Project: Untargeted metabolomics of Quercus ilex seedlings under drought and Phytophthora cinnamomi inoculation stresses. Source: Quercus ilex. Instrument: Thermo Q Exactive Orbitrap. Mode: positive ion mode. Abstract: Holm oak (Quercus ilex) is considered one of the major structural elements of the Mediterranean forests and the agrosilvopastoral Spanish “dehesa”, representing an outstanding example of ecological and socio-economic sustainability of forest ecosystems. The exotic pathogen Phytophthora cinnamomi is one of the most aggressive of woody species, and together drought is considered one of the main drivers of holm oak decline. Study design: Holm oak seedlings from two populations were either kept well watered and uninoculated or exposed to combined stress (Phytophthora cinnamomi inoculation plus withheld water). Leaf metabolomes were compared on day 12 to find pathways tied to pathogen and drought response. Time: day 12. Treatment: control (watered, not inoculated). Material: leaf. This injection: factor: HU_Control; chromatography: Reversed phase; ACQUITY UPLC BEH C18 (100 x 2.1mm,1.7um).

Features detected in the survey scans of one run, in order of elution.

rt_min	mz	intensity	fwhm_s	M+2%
6.83	498.232	2.3e6	3	-
6.83	591.240	2.2e6	3	-
6.83	505.205	1.7e6	3	-
6.84	545.198	1.3e7	3	6
6.84	163.075	9.2e6	6	-
6.84	540.243	9.1e6	3	7
6.84	377.159	4.6e6	3	-
6.84	131.049	4.5e6	7	-
6.84	545.165	2.0e6	5	-
6.84	523.216	1.8e6	3	-
6.84	525.362	2.1e6	3	-
6.85	179.070	1.8e6	5	-
6.85	129.054	2.2e6	2	-
6.86	537.193	3.3e6	3	-
6.86	235.166	2.4e6	3	-
6.86	563.246	1.4e6	3	-
6.86	225.148	5.1e6	3	-
6.86	497.198	4.2e6	5	-
6.86	137.132	2.7e6	3	-
6.86	547.344	1.9e6	4	-
6.87	401.287	7.3e6	3	-
6.87	207.099	2.1e6	5	-
6.87	588.300	3.5e6	3	-
6.87	305.114	1.8e6	3	-
6.88	593.256	1.2e7	3	7
6.88	244.190	5.8e6	3	-
6.88	505.167	5.3e6	3	-
6.88	607.271	3.0e6	3	-
6.88	295.187	2.3e6	3	-
6.88	465.174	2.2e6	3	-
6.88	571.274	2.1e6	3	-
6.88	533.128	1.5e6	3	-
6.88	272.221	3.9e6	3	-
6.88	283.154	2.1e6	3	-
6.88	291.120	1.5e6	4	-
6.89	515.188	8.3e6	3	-
6.89	441.209	5.6e6	3	-
6.89	510.232	3.0e6	3	-
6.89	561.230	2.2e6	3	-
6.89	233.117	1.9e6	4	-
6.89	163.111	1.4e6	4	-
6.89	167.143	1.4e6	8	-
6.89	604.403	1.4e6	3	-
6.89	641.256	4.7e6	3	8
6.89	499.214	2.5e6	4	-
6.89	129.054	2.3e6	2	-
6.89	423.234	1.5e6	3	-
6.90	438.211	1.5e6	3	-
6.90	543.240	3.5e6	4	-
6.91	521.162	3.6e6	3	-
6.91	531.219	2.2e6	3	-
6.92	267.156	2.8e6	3	-
6.92	433.206	2.7e6	6	-
6.92	567.240	1.6e6	3	-
6.92	450.233	1.5e6	3	-
6.93	226.180	1.9e6	3	-
6.93	597.251	3.4e6	4	-
6.94	129.054	2.0e6	2	-
6.94	581.256	1.5e6	3	-
6.94	193.120	6.3e6	3	-
6.94	153.127	3.6e6	9	-
6.95	221.153	3.0e6	3	-
6.95	591.276	1.8e6	3	-
6.95	450.269	1.5e6	3	-
6.95	449.216	1.8e6	4	-
6.95	191.104	1.6e6	3	-
6.96	489.209	7.6e6	4	5
6.96	459.219	3.6e6	5	-
6.96	484.253	3.0e6	4	-
6.96	399.271	1.9e6	9	-
6.97	516.243	5.1e6	3	-
6.97	545.329	2.8e6	4	-
6.97	269.085	1.4e6	3	-
6.97	251.161	1.1e7	3	-
6.97	193.158	8.5e6	4	-
6.97	335.133	3.5e6	3	-
6.97	145.086	3.3e6	3	-
6.97	546.254	3.0e6	3	-
6.97	349.149	2.3e6	3	-
6.97	246.206	2.0e6	3	-
6.97	191.091	1.7e6	3	-
6.98	175.148	3.1e6	3	-
6.98	501.230	1.9e6	7	-
6.98	833.298	1.6e6	3	-
6.98	171.138	1.4e6	4	-
6.98	355.172	2.0e6	4	-
7.00	528.858	3.0e6	3	-
7.00	527.247	1.7e6	7	-
7.01	1040.744	6.2e6	3	22
7.01	447.222	2.9e6	4	-
7.01	470.207	2.2e6	5	-
7.02	351.141	2.1e6	3	-
7.03	469.204	9.1e6	5	-
7.03	191.104	2.1e6	3	-
7.03	439.229	1.4e6	4	-
7.03	211.169	9.8e6	3	-
7.03	233.151	3.6e6	3	-
7.03	464.248	2.4e6	5	-
7.04	553.224	6.1e6	3	6
7.04	231.135	5.9e6	3	-
7.04	473.235	2.8e6	3	-
7.04	641.256	2.3e6	3	-
7.04	527.209	1.7e6	3	-
7.04	523.214	8.3e6	3	-
7.05	549.230	1.5e6	3	-
7.05	499.214	2.0e6	4	-
7.06	567.240	9.4e6	6	5
7.06	237.146	7.1e6	3	-
7.06	215.164	5.4e6	3	-
7.06	631.201	5.1e6	3	9
7.06	653.183	2.7e6	3	-
7.06	249.146	1.5e6	4	-
7.06	466.264	5.9e6	4	-
7.06	137.132	2.8e6	4	-
7.06	497.237	2.3e6	3	-
7.07	363.310	3.7e6	3	-
7.07	515.225	1.7e6	3	-
7.07	317.195	1.5e6	3	-
7.07	193.120	4.5e6	7	-
7.07	545.329	4.1e6	4	-
7.07	235.094	2.6e6	3	-
7.07	529.261	1.5e6	4	-
7.07	195.174	1.4e6	3	-
7.07	545.235	1.4e6	3	-
7.08	637.282	2.6e6	3	-
7.09	543.240	6.5e6	3	-
7.09	545.199	2.6e6	3	-
7.09	547.214	2.2e6	3	-
7.10	191.143	5.9e6	4	-
7.10	221.153	2.9e6	3	-
7.10	531.219	2.0e6	3	-
7.10	475.193	1.6e6	3	-
7.10	203.179	1.4e6	4	-
7.10	401.287	5.3e6	4	-
7.10	393.188	3.7e6	3	-
7.10	209.114	1.9e6	3	-
7.11	381.260	1.4e6	3	-
7.12	493.203	4.0e6	2	-
7.13	133.049	1.7e6	1	-
7.13	703.276	1.4e6	3	-
7.14	539.281	8.0e6	3	4
7.14	649.282	9.8e6	3	10
7.14	644.326	2.8e6	3	-
7.15	145.049	9.0e6	3	-
7.15	283.153	7.9e6	3	-
7.15	259.081	7.8e6	3	-
7.15	127.039	7.7e6	4	-
7.15	614.316	7.4e6	3	11
7.15	133.049	6.2e6	3	-
7.15	85.028	5.7e6	3	-
7.15	589.196	5.0e6	2	-
7.15	163.060	4.7e6	3	-
7.15	115.039	4.4e6	3	-
7.15	97.028	4.3e6	3	-
7.15	183.138	3.8e6	3	-
7.15	547.169	3.7e6	4	-
7.15	265.091	3.7e6	3	-
7.15	241.070	3.7e6	3	-
7.15	313.164	2.8e6	3	-
7.15	312.128	2.5e6	3	-
7.15	195.086	2.0e6	3	-
7.15	109.028	1.9e6	3	-
7.15	223.060	1.8e6	3	-
7.15	277.091	1.8e6	3	-
7.15	463.216	1.6e6	3	-
7.15	327.128	1.5e6	3	-
7.15	74.060	1.5e6	71	-
7.15	260.072	1.4e6	4	-
7.15	482.190	1.2e7	3	-
7.15	942.452	9.2e6	2	14
7.15	516.128	7.7e6	3	7
7.15	433.206	6.6e6	3	-
7.15	151.111	6.5e6	4	-
7.15	415.195	5.0e6	3	-
7.15	508.274	4.9e6	3	-
7.15	597.289	4.4e6	3	8
7.15	501.172	3.9e6	4	-
7.15	397.185	3.6e6	3	-
7.15	713.294	2.8e6	2	-
7.15	111.044	2.5e6	4	-
7.15	427.144	1.8e6	2	-
7.15	344.154	1.8e6	3	-
7.15	379.174	1.6e6	3	-
7.15	631.201	1.4e6	5	-
7.16	291.038	4.0e6	4	-
7.16	561.193	1.4e6	3	-
7.16	524.248	3.5e6	3	-
7.16	325.273	2.8e6	3	-
7.16	331.174	2.0e6	4	-
7.16	343.138	1.7e6	3	-
7.17	325.128	5.8e6	3	-
7.17	363.310	5.6e6	3	-
7.17	554.259	3.1e6	3	-
7.17	129.054	2.4e6	11	-
7.17	267.158	2.2e6	3	-
7.17	285.169	2.1e6	3	-
7.17	345.299	1.7e6	3	-
7.17	353.159	1.5e6	3	-
7.18	559.214	6.7e6	3	-
7.18	529.203	3.8e6	3	-
7.18	385.292	1.1e7	3	3
7.18	577.261	3.9e6	3	-
7.18	307.263	2.1e6	8	-
7.19	464.248	4.4e6	4	-
7.19	447.222	3.6e6	3	-
7.19	441.245	1.9e6	5	-
7.20	575.282	1.5e6	3	-
7.20	243.088	1.5e6	3	-
7.20	713.314	1.8e6	3	-
7.20	621.287	1.8e6	3	-
7.21	175.148	4.2e6	3	-
7.21	193.158	3.4e6	3	-
7.21	267.098	1.9e6	3	-
7.21	411.198	1.6e6	3	-
7.21	221.114	1.5e6	3	-
7.21	513.230	1.5e6	4	-
7.22	531.219	1.3e7	3	5
7.22	529.261	4.1e6	4	-
7.22	545.328	4.1e6	5	-
7.22	491.226	3.1e6	3	-
7.22	327.158	2.2e6	3	-
7.22	526.264	5.2e6	3	6
7.23	129.054	2.0e6	2	-
7.23	543.240	4.3e6	3	-
7.23	429.209	4.2e6	3	-
7.23	715.292	3.4e6	3	12
7.23	115.039	2.7e6	3	-
7.24	317.195	5.2e6	3	-
7.24	547.344	4.8e6	9	-
7.24	183.138	4.2e6	4	-
7.24	947.407	4.1e6	3	15
7.24	475.200	3.0e6	3	-
7.24	223.130	2.9e6	3	-
7.24	449.237	2.9e6	3	-
7.24	463.216	2.6e6	3	-
7.24	933.428	1.9e6	3	-
7.24	561.229	1.7e6	3	-
7.24	502.148	1.6e6	4	-
7.24	265.104	1.6e6	3	-
7.24	133.049	2.0e6	2	-
7.24	553.261	1.6e6	10	-
7.25	137.132	6.3e6	4	-
7.25	533.189	3.1e6	4	-
7.25	244.096	2.4e6	4	-
7.25	711.298	2.0e6	5	-
7.25	221.153	3.6e6	3	-
7.25	343.284	2.2e6	4	-
7.26	399.271	2.1e6	3	-
7.26	279.156	1.6e6	3	-
7.26	151.111	5.9e6	4	-
7.26	293.135	4.8e6	3	-
7.26	361.294	1.7e6	5	-
7.26	271.153	1.4e6	3	-
7.27	271.085	7.0e6	3	-
7.27	127.111	5.4e6	3	-
7.27	107.085	3.8e6	4	-
7.27	235.094	3.3e6	3	-
7.27	253.143	2.1e6	4	-
7.27	189.091	2.0e6	3	-
7.27	231.096	1.5e6	3	-
7.27	395.240	1.4e6	3	-
7.28	423.234	2.1e6	3	-
7.28	237.148	1.8e6	3	-
7.28	135.080	1.5e6	5	-
7.28	221.114	4.0e6	3	-
7.28	575.245	2.7e6	3	-
7.28	605.256	1.6e6	3	-
7.29	181.122	5.5e6	3	-
7.29	121.101	9.9e6	3	-
7.29	224.128	6.9e6	3	-
7.29	510.269	6.4e6	3	5
7.29	329.159	4.9e6	3	-
7.29	533.235	4.1e6	4	-
7.29	105.033	3.9e6	3	-
7.29	575.281	2.8e6	4	-
7.29	291.053	2.1e6	3	-
7.29	511.253	1.7e6	3	-
7.29	85.065	1.7e6	3	-
7.29	266.098	1.6e6	3	-
7.30	311.148	1.0e7	4	-
7.30	540.280	5.4e6	3	-
7.30	543.240	4.9e6	3	-
7.30	475.232	3.1e6	3	-
7.30	493.242	2.2e6	3	-
7.30	281.104	1.9e6	3	-
7.30	487.215	1.6e6	3	-
7.30	505.242	1.4e6	3	-
7.31	679.329	2.3e6	3	-
7.31	239.200	1.7e6	3	-
7.31	345.169	5.1e6	3	-
7.31	137.059	2.4e6	3	-
7.31	265.104	1.5e6	3	-
7.31	657.347	1.4e6	3	-
7.32	327.158	7.4e6	3	-
7.32	362.195	4.4e6	3	-
7.32	252.157	1.7e6	4	-
7.33	644.950	1.8e6	3	-
7.34	697.303	2.1e6	3	-
7.34	357.260	1.8e6	4	-
7.35	537.266	1.1e7	3	-
7.36	494.259	3.6e6	4	-
7.37	129.054	2.3e6	99	-
7.37	555.277	1.5e6	12	-
7.37	547.250	7.3e6	3	6
7.37	517.240	7.1e6	3	6
7.37	237.184	2.0e6	4	-
7.37	495.260	1.8e6	3	-
7.37	512.285	1.4e6	3	-
7.38	478.264	1.7e6	3	-
7.38	255.090	6.9e6	3	-
7.38	483.219	3.9e6	3	-
7.38	221.114	2.6e6	3	-
7.38	477.246	2.0e6	3	-
7.39	637.154	1.8e6	3	-
7.39	527.246	1.5e6	6	-
7.39	277.177	1.4e6	6	-
7.39	659.136	1.4e6	3	-
7.40	637.188	3.5e6	3	10
7.40	513.230	9.2e6	3	-
7.40	615.206	3.9e6	3	10
7.40	457.204	3.4e6	3	-
7.40	317.195	1.9e6	4	-
7.40	223.169	1.5e6	3	-
7.41	466.264	9.5e6	3	4
7.41	251.161	5.5e6	3	-
7.41	137.132	3.1e6	4	-
7.41	577.224	2.5e6	3	-
7.41	193.158	2.4e6	3	-
7.41	211.169	2.3e6	3	-
7.41	525.362	1.4e6	4	-
7.42	443.224	4.8e6	3	-
7.42	213.146	3.6e6	3	-
7.42	231.135	3.6e6	4	-
7.42	499.250	2.5e6	4	-
7.44	225.148	1.5e6	3	-
7.44	653.219	1.6e6	3	-
7.45	439.193	3.7e6	4	-
7.45	195.174	2.1e6	3	-
7.46	177.163	3.4e6	3	-
7.46	216.195	1.5e6	3	-
7.46	238.177	1.6e6	3	-
7.47	701.492	3.2e6	3	-
7.47	485.235	2.4e6	6	-
7.47	249.109	2.3e6	3	-
7.47	348.201	5.2e6	3	-
7.47	151.111	3.3e6	4	-
7.47	415.127	2.4e6	3	-
7.47	331.174	2.0e6	3	-
7.48	123.117	8.0e6	4	-
7.48	313.164	3.8e6	4	-
7.48	683.324	2.4e6	2	-
7.48	487.214	5.8e6	5	-
7.49	385.292	6.7e6	4	-
7.49	577.224	2.3e6	3	-
7.49	547.214	4.5e6	3	-
7.49	231.099	3.6e6	5	-
7.50	125.986	6.6e6	26	-
7.51	536.270	1.4e6	3	-
7.52	541.225	1.3e7	3	6
7.52	439.229	2.7e6	4	-
7.52	501.230	1.6e6	5	-
7.53	325.162	4.5e6	3	-
7.53	285.169	2.5e6	3	-
7.53	485.201	1.7e6	3	68
7.53	547.344	1.7e6	3	-
7.53	507.183	1.5e6	3	-
7.53	539.282	3.4e6	8	-
7.53	541.298	2.4e6	5	-
7.53	295.102	2.2e6	4	-
7.54	137.132	7.0e6	5	-
7.54	533.189	3.5e6	4	-
7.54	269.174	1.5e6	3	-
7.54	537.266	1.0e7	3	-
7.54	177.054	7.4e6	3	-
7.54	149.023	5.7e6	3	-
7.54	223.096	5.0e6	3	-
7.54	545.328	3.2e6	3	-
7.54	531.277	2.6e6	3	-
7.54	609.287	2.5e6	3	-
7.54	291.038	1.8e6	3	-
7.54	547.250	1.7e6	3	-
7.54	181.049	1.5e6	3	-
7.54	163.039	1.4e6	3	-
7.54	517.240	1.4e6	3	-
7.55	515.284	1.9e6	3	-
7.56	709.282	2.9e6	3	-
7.56	361.234	1.5e6	4	-
7.57	188.200	5.0e6	3	-
7.57	307.263	3.5e6	4	-
7.57	153.127	2.2e6	4	-
7.57	341.266	1.9e6	7	-
7.57	289.252	1.5e6	4	-
7.57	325.273	1.5e6	4	-
7.57	758.034	2.9e6	4	-
7.57	253.179	2.9e6	3	-
7.57	361.294	1.5e6	6	-
7.58	235.169	3.4e6	4	-
7.58	233.151	4.4e6	3	-
7.58	527.245	4.1e6	4	-
7.58	267.195	2.0e6	3	-
